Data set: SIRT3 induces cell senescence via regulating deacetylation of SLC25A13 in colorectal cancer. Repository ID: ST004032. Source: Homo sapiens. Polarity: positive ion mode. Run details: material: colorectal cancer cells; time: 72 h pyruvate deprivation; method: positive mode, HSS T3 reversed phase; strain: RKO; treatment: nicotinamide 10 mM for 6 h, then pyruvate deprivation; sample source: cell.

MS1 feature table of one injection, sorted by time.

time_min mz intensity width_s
13.83 259.885 2.4e5 5
13.84 242.033 3.1e6 52
13.84 120.025 1.2e6 5
13.86 200.991 6.8e5 48
13.88 214.039 4.9e5 43
13.88 154.984 3.9e5 14
13.89 110.060 1.2e6 11
13.89 112.039 3.9e5 22
13.92 633.949 1.7e6 11
13.92 598.065 5.7e5 14
13.92 674.975 4.6e5 10
13.92 385.967 2.5e5 7
13.93 405.007 1.6e6 13
13.95 102.055 2.2e6 7
13.95 217.997 4.4e5 30
13.95 172.992 2.6e5 25
13.98 197.992 9.3e5 47
13.99 328.913 3.1e5 16
14.01 169.997 8.7e5 48
14.02 111.984 9.4e5 53
14.06 172.996 6.4e5 39
14.06 184.002 2.5e5 23
14.12 276.895 5.8e5 41
14.13 82.537 2.6e5 60
14.19 294.861 4.1e5 33
14.21 79.042 2.5e5 70
14.25 189.958 3.7e5 42
14.28 115.964 1.5e6 52
14.39 108.517 5.6e5 47
14.52 109.515 2.9e5 32
14.73 115.075 5.9e5 31
